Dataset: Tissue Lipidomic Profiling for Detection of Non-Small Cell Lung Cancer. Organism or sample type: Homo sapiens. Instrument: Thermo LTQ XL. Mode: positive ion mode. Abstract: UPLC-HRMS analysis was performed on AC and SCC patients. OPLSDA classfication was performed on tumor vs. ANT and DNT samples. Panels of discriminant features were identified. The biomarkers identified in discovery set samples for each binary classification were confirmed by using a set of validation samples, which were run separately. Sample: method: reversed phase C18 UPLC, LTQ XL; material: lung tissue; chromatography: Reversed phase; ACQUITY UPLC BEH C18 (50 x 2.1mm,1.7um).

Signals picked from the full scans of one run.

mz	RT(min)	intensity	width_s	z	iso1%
897.372	9.87	5.9e3	8	-	-
766.018	9.87	5.7e3	10	-	-
781.371	9.87	5.6e3	8	-	-
841.525	9.87	5.5e3	11	-	-
710.225	9.87	5.5e3	14	-	-
714.722	9.87	5.4e3	12	-	-
812.084	9.87	5.3e3	11	-	-
741.603	9.87	5.1e3	11	-	-
869.793	9.87	5.0e3	11	-	-
816.525	9.87	5.0e3	12	-	-
872.254	9.87	4.9e3	12	-	-
759.214	9.87	4.9e3	14	-	-
806.953	9.87	4.8e3	8	-	-
765.009	9.87	4.8e3	10	-	-
669.871	9.87	4.8e3	11	-	-
759.317	9.87	4.7e3	18	-	-
714.816	9.87	4.6e3	8	-	-
817.638	9.87	4.6e3	14	-	-
692.541	9.87	4.6e3	8	-	-
809.143	9.87	4.5e3	8	-	-
815.405	9.87	4.1e3	11	-	-
786.571	9.89	5.7e4	9	1	28
787.644	9.89	3.6e4	13	-	-
810.532	9.89	3.6e4	8	1	65
768.555	9.89	3.4e4	12	-	-
810.691	9.89	3.0e4	10	-	-
761.525	9.89	2.6e4	9	-	-
724.532	9.89	1.8e4	11	-	-
782.571	9.89	1.7e4	11	1	36
196.654	9.89	1.6e4	8	-	-
790.614	9.89	1.5e4	8	-	-
786.456	9.89	1.2e4	8	-	-
760.275	9.89	9.2e3	10	-	-
761.210	9.89	7.9e3	6	-	-
706.579	9.91	4.2e4	9	1	46
815.040	9.91	8.4e3	7	-	-
809.565	9.91	7.9e3	11	-	-
813.932	9.91	6.7e3	8	-	-
734.670	9.91	6.3e3	7	-	-
763.705	9.91	5.6e3	7	-	-
808.468	9.91	5.5e3	8	-	-
812.765	9.91	5.1e3	8	-	-
755.280	9.91	4.7e3	12	-	-
763.558	9.91	4.7e3	8	-	-
765.632	9.91	4.5e3	8	-	-
810.570	9.93	5.8e4	8	1	67
796.624	9.93	5.4e4	9	-	-
738.548	9.93	4.9e4	11	1	34
786.550	9.93	3.2e4	8	1	44
811.679	9.93	2.1e4	13	-	-
814.578	9.93	2.0e4	15	-	-
760.677	9.93	2.0e4	5	-	-
702.548	9.93	1.4e4	8	-	-
732.595	9.93	1.2e4	7	-	-
787.539	9.93	1.2e4	9	-	-
777.550	9.93	1.1e4	9	-	-
744.603	9.93	1.1e4	6	-	-
758.576	9.93	1.1e4	8	-	-
787.515	9.93	8.7e3	12	-	-
786.737	9.93	8.6e3	8	-	-
762.659	9.93	7.4e3	7	-	-
196.905	9.93	7.3e3	6	-	-
866.589	9.93	7.1e3	7	-	-
866.607	9.93	6.8e3	6	-	-
520.512	9.93	6.7e3	12	-	-
786.331	9.93	6.7e3	7	-	-
786.408	9.93	6.3e3	7	3	123
786.873	9.93	5.9e3	7	-	-
193.490	9.93	4.8e3	7	-	-
786.280	9.93	4.3e3	10	-	-
102.091	9.97	4.2e4	11	-	-
787.589	9.97	3.9e4	4	-	-
862.634	9.97	3.7e4	9	-	-
782.613	9.97	3.4e4	11	1	48
818.606	9.97	1.6e4	7	1	38
786.445	9.97	9.8e3	5	2	49
809.593	9.97	7.8e3	8	-	-
734.529	9.97	7.7e3	5	1	48
751.572	9.97	4.8e3	10	-	-
655.574	9.98	5.6e4	10	1	28
814.645	10.03	5.1e3	5	-	-
141.114	10.05	4.5e3	12	-	-
174.162	10.07	1.5e4	16	-	-
863.642	10.07	7.8e3	19	-	-
837.637	10.10	4.2e3	8	-	-
787.569	10.16	5.5e4	10	-	-
786.526	10.16	4.7e4	8	1	74
734.557	10.16	1.3e4	16	-	-
776.566	10.16	1.3e4	16	-	-
746.575	10.16	1.3e4	14	-	-
795.631	10.16	1.1e4	16	-	-
734.601	10.16	1.1e4	7	-	-
813.653	10.16	8.2e3	5	-	-
813.587	10.16	7.0e3	6	-	-
902.586	10.16	6.8e3	6	-	-
786.164	10.16	6.3e3	10	-	-
629.556	10.18	1.3e4	11	1	29
786.321	10.18	8.9e3	8	-	-
737.930	10.18	8.8e3	7	-	-
784.324	10.18	8.8e3	8	3	81
737.023	10.18	8.4e3	8	-	-
785.319	10.18	8.3e3	5	-	-
758.979	10.18	7.9e3	7	-	-
710.225	10.18	7.7e3	8	-	-
759.261	10.18	7.7e3	8	-	-
788.747	10.18	7.5e3	7	-	-
711.083	10.18	7.4e3	8	-	-
815.468	10.18	7.3e3	8	-	-
816.524	10.18	7.3e3	6	-	-
760.209	10.18	7.1e3	8	-	-
783.330	10.18	7.0e3	6	-	-
713.058	10.18	7.0e3	8	-	-
873.331	10.18	6.8e3	8	-	-
712.197	10.18	6.8e3	6	-	-
874.500	10.18	6.7e3	6	-	-
738.839	10.18	6.5e3	6	-	-
757.089	10.18	6.3e3	7	-	-
736.118	10.18	6.1e3	6	-	-
843.593	10.18	5.7e3	6	-	-
709.369	10.18	5.7e3	6	-	-
758.314	10.18	5.6e3	6	-	-
817.582	10.18	5.4e3	6	-	-
786.954	10.18	5.4e3	10	-	-
817.892	10.18	5.4e3	8	-	-
875.671	10.18	4.9e3	6	-	-
814.414	10.18	4.9e3	6	-	-
711.337	10.18	4.9e3	6	-	-
785.275	10.18	4.7e3	6	-	-
787.914	10.18	4.4e3	11	-	-
786.678	10.20	5.5e4	7	1	71
786.556	10.20	4.8e4	11	-	-
786.658	10.20	4.4e4	8	-	-
786.490	10.20	3.7e4	8	1	44
786.500	10.20	3.5e4	7	1	46
808.584	10.20	2.9e4	10	1	49
660.561	10.20	2.9e4	13	1	39
787.722	10.20	2.1e4	8	1	39
658.545	10.20	2.0e4	16	-	-
786.819	10.20	1.5e4	7	1	62
786.925	10.20	1.3e4	8	-	-
815.779	10.20	1.2e4	8	-	-
786.354	10.20	1.2e4	8	2	95
786.297	10.20	1.2e4	8	2	128
787.455	10.20	1.1e4	11	3	78
787.807	10.20	1.1e4	6	-	-
759.927	10.20	1.1e4	8	-	-
786.212	10.20	1.0e4	8	-	-
787.002	10.20	9.4e3	10	-	-
283.756	10.20	9.3e3	8	-	-
788.657	10.20	9.1e3	10	-	-
811.885	10.20	8.9e3	17	-	-
765.652	10.20	8.6e3	8	-	-
842.157	10.20	8.2e3	13	3	107
787.839	10.20	7.8e3	7	-	-
811.828	10.20	7.8e3	16	-	-
765.580	10.20	7.7e3	15	-	-
787.438	10.20	7.3e3	18	3	123
196.904	10.20	7.3e3	7	-	-
786.046	10.20	7.2e3	18	1	79
812.704	10.20	7.2e3	10	-	-
787.949	10.20	7.2e3	6	-	-
758.034	10.20	6.8e3	8	-	-
787.939	10.20	6.6e3	7	-	-
273.508	10.20	6.6e3	15	-	-
199.117	10.20	6.4e3	10	-	-
785.946	10.20	6.2e3	12	3	187
788.026	10.20	5.8e3	17	2	134
841.049	10.20	5.8e3	8	3	155
762.711	10.20	5.5e3	13	-	-
738.196	10.20	5.4e3	11	-	-
788.060	10.20	5.2e3	10	-	-
789.572	10.20	5.1e3	6	-	-
787.153	10.20	5.1e3	11	-	-
684.560	10.20	5.0e3	8	-	-
819.272	10.20	4.8e3	7	-	-
839.949	10.20	4.5e3	10	3	148
786.247	10.20	4.4e3	7	-	-
811.576	10.22	3.2e4	10	1	47
813.674	10.22	3.1e4	10	1	50
762.782	10.22	2.8e4	11	1	27
763.736	10.22	2.5e4	11	-	-
761.829	10.22	2.4e4	11	1	49
762.500	10.22	2.3e4	17	1	42
758.701	10.22	2.3e4	17	1	42
810.530	10.22	2.2e4	10	1	47
814.725	10.22	2.0e4	12	1	50
812.934	10.22	1.8e4	17	-	-
817.148	10.22	1.7e4	17	-	-
760.877	10.22	1.7e4	12	-	-
764.693	10.22	1.6e4	12	-	-
847.717	10.22	1.4e4	17	-	-
843.265	10.22	1.4e4	17	-	-
761.871	10.22	1.3e4	12	-	-
786.346	10.22	1.3e4	7	-	-
760.920	10.22	1.2e4	11	-	-
757.755	10.22	1.2e4	17	-	-
814.979	10.22	1.1e4	17	-	-
809.485	10.22	1.1e4	10	-	-
812.877	10.22	1.1e4	13	-	-
727.441	10.22	1.0e4	10	-	-
